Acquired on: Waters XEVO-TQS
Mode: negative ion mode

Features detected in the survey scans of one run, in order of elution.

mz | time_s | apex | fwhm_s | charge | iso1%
338.781 | 16 | 4.2e6 | 16 | - | -
151.036 | 18 | 1.3e7 | 8 | - | -
279.361 | 18 | 9.2e6 | 18 | - | -
326.615 | 18 | 8.1e6 | 8 | - | -
325.015 | 18 | 8.1e6 | 10 | - | -
272.702 | 18 | 8.0e6 | 14 | - | -
324.823 | 18 | 7.7e6 | 10 | - | -
325.271 | 18 | 7.6e6 | 10 | - | -
310.864 | 18 | 6.9e6 | 10 | - | -
325.079 | 18 | 6.8e6 | 10 | - | -
310.800 | 18 | 6.7e6 | 14 | - | -
311.120 | 18 | 6.5e6 | 12 | - | -
324.951 | 18 | 6.3e6 | 10 | - | -
326.103 | 18 | 6.3e6 | 14 | - | -
310.672 | 18 | 6.2e6 | 16 | - | -
311.056 | 18 | 5.8e6 | 14 | - | -
325.719 | 18 | 5.7e6 | 12 | - | -
219.042 | 18 | 5.7e6 | 18 | - | -
311.184 | 18 | 5.5e6 | 10 | - | -
60.546 | 20 | 4.3e6 | 18 | - | -
325.591 | 20 | 4.3e6 | 24 | - | -
325.655 | 20 | 3.6e6 | 22 | - | -
311.376 | 20 | 3.4e6 | 16 | - | -
283.011 | 20 | 3.2e6 | 14 | - | -
335.131 | 20 | 2.9e6 | 18 | - | -
326.359 | 20 | 2.6e6 | 22 | - | -
326.039 | 20 | 2.4e6 | 33 | - | -
243.503 | 24 | 7.2e6 | 14 | - | -
281.026 | 24 | 5.7e6 | 14 | - | -
278.529 | 24 | 3.9e6 | 8 | - | -
325.975 | 24 | 3.7e6 | 8 | - | -
154.110 | 24 | 3.3e6 | 8 | - | -
154.302 | 24 | 3.3e6 | 8 | - | -
154.174 | 24 | 2.7e6 | 6 | - | -
154.366 | 24 | 2.0e6 | 18 | - | -
305.806 | 24 | 1.8e6 | 8 | - | -
325.783 | 24 | 1.8e6 | 27 | - | -
243.055 | 26 | 2.0e7 | 8 | - | -
242.927 | 26 | 1.8e7 | 8 | - | -
243.119 | 26 | 1.7e7 | 6 | - | -
243.247 | 26 | 1.6e7 | 6 | - | -
242.991 | 26 | 1.5e7 | 6 | - | -
243.183 | 26 | 1.4e7 | 10 | - | -
243.311 | 26 | 1.4e7 | 8 | - | -
242.863 | 26 | 1.3e7 | 10 | - | -
243.375 | 26 | 1.3e7 | 6 | - | -
242.799 | 26 | 1.2e7 | 8 | - | -
242.735 | 26 | 1.2e7 | 8 | - | -
242.607 | 26 | 1.2e7 | 6 | - | -
242.671 | 26 | 1.0e7 | 8 | - | -
243.439 | 26 | 9.7e6 | 18 | - | -
242.543 | 26 | 7.0e6 | 8 | - | -
130.287 | 26 | 5.7e6 | 8 | - | -
130.159 | 26 | 5.3e6 | 8 | - | -
129.903 | 26 | 5.2e6 | 6 | - | -
281.538 | 26 | 2.0e6 | 10 | - | -
283.203 | 26 | 1.9e6 | 69 | - | -
267.835 | 29 | 3.1e6 | 10 | - | -
283.395 | 29 | 2.3e6 | 20 | - | -
283.139 | 29 | 1.6e6 | 49 | - | -
283.587 | 29 | 1.3e6 | 22 | - | -
338.845 | 29 | 1.2e6 | 12 | - | -
266.875 | 31 | 3.2e7 | 8 | - | -
266.811 | 31 | 3.1e7 | 8 | - | -
267.323 | 31 | 2.9e7 | 8 | - | -
266.683 | 31 | 2.7e7 | 8 | - | -
267.387 | 31 | 2.6e7 | 8 | - | -
266.619 | 31 | 2.3e7 | 6 | - | -
267.451 | 31 | 1.9e7 | 8 | - | -
266.555 | 31 | 1.8e7 | 8 | - | -
267.515 | 31 | 1.6e7 | 8 | - | -
267.579 | 31 | 9.8e6 | 8 | - | -
266.491 | 31 | 7.2e6 | 6 | - | -
267.643 | 31 | 6.5e6 | 8 | - | -
268.156 | 31 | 4.3e6 | 8 | - | -
268.348 | 31 | 4.3e6 | 16 | - | -
267.899 | 31 | 3.1e6 | 10 | - | -
339.101 | 31 | 1.8e6 | 14 | - | -
305.998 | 31 | 1.5e6 | 18 | - | -
339.421 | 31 | 1.3e6 | 20 | - | -
60.802 | 33 | 8.9e6 | 14 | - | -
60.610 | 33 | 6.0e6 | 12 | - | -
281.858 | 33 | 5.2e6 | 10 | - | -
282.114 | 33 | 4.8e6 | 8 | - | -
282.050 | 33 | 4.0e6 | 8 | - | -
281.794 | 33 | 3.7e6 | 6 | - | -
281.986 | 33 | 3.7e6 | 8 | - | -
282.307 | 33 | 3.6e6 | 8 | - | -
282.242 | 33 | 3.2e6 | 14 | - | -
281.666 | 33 | 2.8e6 | 10 | - | -
282.371 | 33 | 2.6e6 | 8 | - | -
282.947 | 33 | 2.0e6 | 10 | - | -
173.257 | 33 | 1.5e6 | 18 | - | -
133.361 | 33 | 1.5e6 | 20 | - | -
282.691 | 33 | 1.5e6 | 16 | - | -
255.093 | 33 | 1.3e6 | 39 | - | -
135.539 | 33 | 1.2e6 | 18 | - | -
305.678 | 33 | 1.0e6 | 12 | - | -
154.942 | 33 | 8.8e5 | 14 | - | -
339.293 | 33 | 8.2e5 | 12 | - | -
61.251 | 35 | 6.3e6 | 14 | - | -
60.546 | 35 | 6.0e6 | 12 | - | -
61.186 | 35 | 6.0e6 | 16 | - | -
62.275 | 35 | 5.4e6 | 14 | - | -
61.315 | 35 | 4.0e6 | 14 | - | -
325.463 | 35 | 3.9e6 | 14 | - | -
150.652 | 35 | 3.1e6 | 14 | - | -
169.030 | 35 | 1.9e6 | 18 | - | -
97.242 | 35 | 1.6e6 | 16 | - | -
255.541 | 35 | 1.5e6 | 18 | - | -
296.970 | 35 | 1.4e6 | 8 | - | -
146.937 | 35 | 1.3e6 | 12 | - | -
338.653 | 35 | 1.1e6 | 18 | - | -
61.891 | 37 | 8.1e6 | 10 | - | -
61.827 | 37 | 7.9e6 | 14 | - | -
60.994 | 37 | 7.1e6 | 12 | - | -
61.955 | 37 | 6.8e6 | 16 | - | -
62.083 | 37 | 5.4e6 | 12 | - | -
151.292 | 37 | 2.8e6 | 10 | - | -
365.865 | 37 | 1.6e6 | 10 | - | -
282.819 | 37 | 1.5e6 | 24 | - | -
283.267 | 37 | 1.5e6 | 22 | - | -
283.651 | 37 | 1.0e6 | 12 | - | -
61.699 | 39 | 6.8e6 | 12 | - | -
61.122 | 39 | 6.0e6 | 16 | - | -
62.211 | 39 | 5.3e6 | 12 | - | -
95.193 | 39 | 3.8e6 | 22 | - | -
95.321 | 39 | 3.0e6 | 16 | - | -
61.379 | 39 | 2.5e6 | 12 | - | -
79.183 | 39 | 1.5e6 | 18 | - | -
146.873 | 39 | 1.1e6 | 12 | - | -
454.925 | 41 | 2.7e6 | 12 | - | -
455.565 | 41 | 2.2e6 | 10 | - | -
455.245 | 43 | 4.8e6 | 6 | - | -
455.117 | 43 | 3.3e6 | 8 | - | -
455.053 | 43 | 3.3e6 | 8 | - | -
455.309 | 43 | 3.1e6 | 16 | - | -
455.437 | 43 | 3.1e6 | 8 | - | -
455.373 | 43 | 3.0e6 | 8 | - | -
455.501 | 43 | 2.8e6 | 12 | - | -
454.669 | 43 | 2.7e6 | 14 | - | -
454.989 | 43 | 2.6e6 | 10 | - | -
454.861 | 43 | 2.6e6 | 10 | - | -
454.733 | 43 | 2.5e6 | 8 | - | -
455.181 | 43 | 2.4e6 | 16 | - | -
359.846 | 43 | 1.8e6 | 8 | - | -
283.331 | 43 | 1.4e6 | 27 | - | -
147.258 | 45 | 1.9e6 | 20 | - | -
255.285 | 45 | 1.0e6 | 27 | - | -
283.459 | 47 | 1.9e6 | 61 | - | -
230.248 | 49 | 3.9e6 | 16 | - | -
229.864 | 49 | 3.5e6 | 6 | - | -
383.024 | 49 | 3.0e6 | 10 | - | -
229.928 | 49 | 3.0e6 | 8 | - | -
382.896 | 49 | 2.8e6 | 6 | - | -
230.184 | 49 | 2.5e6 | 12 | - | -
383.152 | 49 | 2.2e6 | 10 | - | -
229.672 | 49 | 2.2e6 | 20 | - | -
383.472 | 49 | 2.1e6 | 10 | - | -
382.960 | 49 | 1.9e6 | 12 | - | -
382.832 | 49 | 1.8e6 | 20 | - | -
229.800 | 49 | 1.5e6 | 10 | - | -
190.739 | 49 | 1.1e6 | 12 | - | -
382.704 | 49 | 1.1e6 | 8 | - | -
383.216 | 51 | 2.0e6 | 12 | - | -
383.408 | 51 | 1.7e6 | 16 | - | -
189.074 | 51 | 1.7e6 | 10 | - | -
189.202 | 53 | 3.7e6 | 8 | - | -
194.837 | 53 | 3.0e6 | 35 | - | -
164.164 | 53 | 2.8e6 | 8 | - | -
194.965 | 53 | 2.4e6 | 63 | - | -
339.037 | 53 | 1.6e6 | 20 | - | -
194.517 | 53 | 1.5e6 | 43 | - | -
164.420 | 53 | 1.4e6 | 10 | - | -
255.349 | 53 | 1.4e6 | 47 | - | -
219.426 | 53 | 1.1e6 | 12 | - | -
185.872 | 53 | 9.7e5 | 12 | - | -
60.546 | 55 | 4.3e6 | 14 | - | -
311.953 | 55 | 3.8e6 | 16 | - | -
188.882 | 55 | 3.2e6 | 8 | - | -
94.553 | 55 | 3.1e6 | 22 | - | -
188.626 | 55 | 2.5e6 | 8 | - | -
62.339 | 55 | 2.5e6 | 18 | - | -
188.946 | 55 | 2.3e6 | 8 | - | -
188.754 | 55 | 2.2e6 | 10 | - | -
189.138 | 55 | 2.1e6 | 10 | - | -
186.000 | 55 | 2.0e6 | 10 | - | -
338.845 | 55 | 1.3e6 | 24 | - | -
168.646 | 55 | 1.1e6 | 14 | - | -
164.484 | 55 | 9.6e5 | 8 | - | -
313.489 | 55 | 8.2e5 | 18 | - | -
60.866 | 57 | 7.7e6 | 14 | - | -
60.738 | 57 | 7.0e6 | 16 | - | -
61.058 | 57 | 5.8e6 | 16 | - | -
94.937 | 57 | 5.5e6 | 14 | - | -
133.617 | 57 | 4.1e6 | 14 | - | -
61.315 | 57 | 4.0e6 | 14 | - | -
312.785 | 57 | 1.9e6 | 20 | - | -
96.922 | 57 | 1.5e6 | 65 | - | -
97.050 | 57 | 1.4e6 | 12 | - | -
218.914 | 57 | 1.4e6 | 37 | - | -
116.903 | 57 | 1.2e6 | 22 | - | -
96.666 | 57 | 1.1e6 | 10 | - | -
313.681 | 57 | 9.3e5 | 10 | - | -
219.298 | 57 | 7.7e5 | 14 | - | -
61.122 | 59 | 7.5e6 | 16 | - | -
61.635 | 59 | 6.9e6 | 14 | - | -
60.674 | 59 | 6.2e6 | 14 | - | -
95.129 | 59 | 5.9e6 | 14 | - | -
181.838 | 59 | 4.3e6 | 12 | - | -
181.774 | 59 | 3.7e6 | 12 | - | -
135.731 | 59 | 3.2e6 | 12 | - | -
194.709 | 59 | 3.2e6 | 20 | - | -
134.450 | 59 | 2.9e6 | 12 | - | -
312.465 | 59 | 2.8e6 | 22 | - | -
182.414 | 59 | 2.7e6 | 10 | - | -
60.418 | 59 | 2.4e6 | 10 | - | -
312.721 | 59 | 2.3e6 | 10 | - | -
339.101 | 59 | 1.6e6 | 12 | - | -
218.658 | 59 | 1.5e6 | 22 | - | -
339.229 | 59 | 1.3e6 | 31 | - | -
116.583 | 59 | 1.1e6 | 27 | - | -
313.553 | 59 | 1.1e6 | 24 | - | -
335.195 | 59 | 1.0e6 | 16 | - | -
313.297 | 59 | 8.4e5 | 14 | - | -
62.083 | 61 | 1.0e7 | 14 | - | -
62.211 | 61 | 9.3e6 | 14 | - | -
61.763 | 61 | 8.4e6 | 16 | - | -
62.147 | 61 | 7.6e6 | 16 | - | -
62.019 | 61 | 7.6e6 | 16 | - | -
61.955 | 61 | 6.7e6 | 16 | - | -
61.571 | 61 | 5.6e6 | 14 | - | -
61.186 | 61 | 5.5e6 | 16 | - | -
311.120 | 61 | 5.2e6 | 16 | - | -
60.610 | 61 | 4.8e6 | 16 | - | -
325.015 | 61 | 4.6e6 | 18 | - | -
310.864 | 61 | 4.3e6 | 20 | - | -
60.482 | 61 | 4.0e6 | 16 | - | -
311.504 | 61 | 4.0e6 | 18 | - | -
310.608 | 61 | 3.9e6 | 24 | - | -
194.901 | 61 | 2.9e6 | 24 | - | -
182.286 | 61 | 2.9e6 | 20 | - | -
182.478 | 61 | 2.4e6 | 14 | - | -
195.285 | 61 | 1.8e6 | 41 | - | -
96.986 | 61 | 1.7e6 | 16 | - | -
96.794 | 61 | 1.5e6 | 47 | - | -
282.755 | 61 | 1.3e6 | 14 | - | -
154.942 | 61 | 1.0e6 | 16 | - | -
232.874 | 61 | 9.0e5 | 18 | - | -
133.938 | 63 | 7.2e6 | 8 | - | -
133.809 | 63 | 7.1e6 | 12 | - | -
62.275 | 63 | 6.7e6 | 14 | - | -
134.002 | 63 | 6.4e6 | 10 | - | -
134.066 | 63 | 6.4e6 | 16 | - | -
134.386 | 63 | 6.4e6 | 16 | - | -
133.873 | 63 | 6.3e6 | 8 | - | -
134.130 | 63 | 6.2e6 | 16 | - | -
134.194 | 63 | 6.1e6 | 14 | - | -
311.889 | 63 | 5.4e6 | 12 | - | -
134.322 | 63 | 5.0e6 | 10 | - | -
133.681 | 63 | 4.8e6 | 16 | - | -
311.825 | 63 | 4.8e6 | 14 | - | -
133.745 | 63 | 4.7e6 | 14 | - | -
328.856 | 63 | 4.4e6 | 8 | - | -
312.017 | 63 | 4.4e6 | 16 | - | -
311.632 | 63 | 3.9e6 | 20 | - | -
311.568 | 63 | 3.8e6 | 24 | - | -
312.657 | 63 | 3.4e6 | 18 | - | -
312.529 | 63 | 3.3e6 | 16 | - | -
133.553 | 63 | 2.7e6 | 16 | - | -
194.453 | 63 | 2.6e6 | 18 | - | -
195.093 | 63 | 2.6e6 | 41 | - | -
328.984 | 63 | 2.3e6 | 10 | - | -
329.241 | 63 | 2.3e6 | 14 | - | -
312.593 | 63 | 2.3e6 | 14 | - | -
116.839 | 63 | 2.1e6 | 16 | - | -
329.048 | 63 | 2.1e6 | 20 | - | -
312.849 | 63 | 1.9e6 | 18 | - | -
117.095 | 63 | 1.8e6 | 35 | - | -
116.647 | 63 | 1.8e6 | 27 | - | -
116.711 | 63 | 1.7e6 | 47 | - | -
329.369 | 63 | 1.2e6 | 20 | - | -
117.159 | 63 | 1.2e6 | 16 | - | -
312.081 | 65 | 8.0e6 | 8 | - | -
134.258 | 65 | 6.7e6 | 16 | - | -
311.697 | 65 | 6.4e6 | 16 | - | -
312.145 | 65 | 6.1e6 | 10 | - | -
312.337 | 65 | 6.0e6 | 10 | - | -
311.761 | 65 | 4.5e6 | 16 | - | -
312.401 | 65 | 4.2e6 | 10 | - | -
312.209 | 65 | 4.2e6 | 16 | - | -
312.273 | 65 | 4.0e6 | 16 | - | -
328.728 | 65 | 4.0e6 | 16 | - | -
329.305 | 65 | 3.0e6 | 8 | - | -
297.354 | 65 | 1.4e6 | 14 | - | -
329.561 | 65 | 1.3e6 | 27 | - | -
97.242 | 65 | 9.6e5 | 12 | - | -
173.193 | 67 | 3.9e6 | 33 | - | -
146.809 | 67 | 1.6e6 | 24 | - | -
191.251 | 67 | 1.4e6 | 22 | - | -
172.680 | 69 | 7.0e6 | 8 | - | -
182.094 | 69 | 6.2e6 | 6 | - | -
182.158 | 69 | 6.1e6 | 18 | - | -
310.992 | 69 | 6.0e6 | 14 | - | -
172.809 | 69 | 6.0e6 | 14 | - | -
173.001 | 69 | 6.0e6 | 12 | - | -
181.966 | 69 | 5.9e6 | 18 | - | -
310.736 | 69 | 5.7e6 | 8 | - | -
182.030 | 69 | 5.6e6 | 6 | - | -
181.710 | 69 | 5.4e6 | 8 | - | -
311.248 | 69 | 5.3e6 | 16 | - | -
311.184 | 69 | 5.2e6 | 10 | - | -
172.552 | 69 | 5.0e6 | 18 | - | -
181.902 | 69 | 5.0e6 | 20 | - | -
172.937 | 69 | 5.0e6 | 16 | - | -
311.056 | 69 | 4.8e6 | 16 | - | -
310.800 | 69 | 4.7e6 | 22 | - | -
310.928 | 69 | 4.6e6 | 22 | - | -
310.672 | 69 | 4.6e6 | 18 | - | -
311.440 | 69 | 4.3e6 | 22 | - | -
181.646 | 69 | 4.1e6 | 8 | - | -
172.488 | 69 | 4.1e6 | 12 | - | -
311.312 | 69 | 3.9e6 | 16 | - | -
182.222 | 69 | 3.8e6 | 18 | - | -
310.544 | 69 | 3.5e6 | 8 | - | -
311.376 | 69 | 3.5e6 | 29 | - | -
172.424 | 69 | 3.2e6 | 10 | - | -
182.350 | 69 | 3.0e6 | 16 | - | -
194.645 | 69 | 2.9e6 | 29 | - | -
194.389 | 69 | 2.1e6 | 12 | - | -
313.938 | 69 | 1.3e6 | 10 | - | -
172.873 | 71 | 5.3e6 | 10 | - | -
194.773 | 71 | 3.0e6 | 33 | - | -
173.449 | 71 | 2.9e6 | 20 | - | -
334.939 | 71 | 1.9e6 | 6 | - | -
326.167 | 71 | 1.0e6 | 24 | - | -
218.978 | 73 | 1.4e6 | 12 | - | -
116.967 | 73 | 1.4e6 | 33 | - | -
146.745 | 73 | 1.1e6 | 47 | - | -
195.221 | 75 | 2.7e6 | 39 | - | -
218.850 | 75 | 2.1e6 | 20 | - | -
283.523 | 75 | 1.1e6 | 18 | - | -
255.157 | 75 | 1.1e6 | 35 | - | -
60.866 | 77 | 8.7e6 | 14 | - | -
61.763 | 77 | 8.5e6 | 18 | - | -
60.802 | 77 | 8.1e6 | 14 | - | -
61.827 | 77 | 8.1e6 | 16 | - | -
61.571 | 77 | 7.2e6 | 12 | - | -
62.275 | 77 | 5.8e6 | 16 | - | -
61.443 | 77 | 3.9e6 | 16 | - | -
95.321 | 77 | 3.8e6 | 14 | - | -
283.075 | 77 | 2.8e6 | 12 | - | -
338.781 | 77 | 2.4e6 | 18 | - | -
283.395 | 77 | 2.0e6 | 16 | - | -
219.362 | 77 | 1.7e6 | 16 | - | -
147.130 | 77 | 1.7e6 | 33 | - | -
155.006 | 77 | 1.6e6 | 31 | - | -
191.187 | 77 | 1.4e6 | 35 | - | -
313.617 | 77 | 1.4e6 | 24 | - | -
154.814 | 77 | 1.2e6 | 27 | - | -
147.258 | 77 | 1.2e6 | 22 | - | -
283.267 | 77 | 1.2e6 | 10 | - | -
314.002 | 77 | 1.1e6 | 31 | - | -
190.547 | 77 | 8.0e5 | 14 | - | -
60.546 | 80 | 6.2e6 | 12 | - | -
61.507 | 80 | 5.1e6 | 14 | - | -
60.482 | 80 | 4.3e6 | 12 | - | -
95.385 | 80 | 3.3e6 | 10 | - | -
324.887 | 80 | 2.9e6 | 14 | - | -
155.070 | 80 | 1.8e6 | 27 | - | -
96.666 | 80 | 1.7e6 | 24 | - | -
313.874 | 80 | 1.6e6 | 27 | - | -
235.947 | 80 | 1.6e6 | 18 | - | -
155.134 | 80 | 1.5e6 | 14 | - | -
254.965 | 80 | 1.4e6 | 45 | - | -
218.722 | 80 | 1.4e6 | 27 | - | -
173.513 | 80 | 1.3e6 | 8 | - | -
61.891 | 82 | 8.5e6 | 14 | - | -
61.699 | 82 | 8.3e6 | 14 | - | -
60.610 | 82 | 6.7e6 | 14 | - | -
61.635 | 82 | 6.7e6 | 16 | - | -
60.994 | 82 | 6.1e6 | 14 | - | -
60.674 | 82 | 6.1e6 | 14 | - | -
324.695 | 82 | 3.4e6 | 10 | - | -
154.494 | 82 | 1.6e6 | 16 | - | -
314.258 | 82 | 1.4e6 | 16 | - | -
335.259 | 82 | 1.3e6 | 22 | - | -
155.262 | 82 | 1.2e6 | 16 | - | -
62.083 | 84 | 8.6e6 | 14 | - | -
61.122 | 84 | 8.4e6 | 14 | - | -
60.738 | 84 | 5.9e6 | 14 | - | -
61.251 | 84 | 5.8e6 | 14 | - | -
325.143 | 84 | 4.6e6 | 14 | - | -
324.823 | 84 | 4.4e6 | 12 | - | -
325.015 | 84 | 3.6e6 | 10 | - | -
61.379 | 84 | 2.8e6 | 12 | - | -
96.602 | 84 | 2.5e6 | 16 | - | -
325.783 | 84 | 2.1e6 | 8 | - | -
339.165 | 84 | 2.1e6 | 14 | - | -
97.242 | 84 | 1.6e6 | 12 | - | -
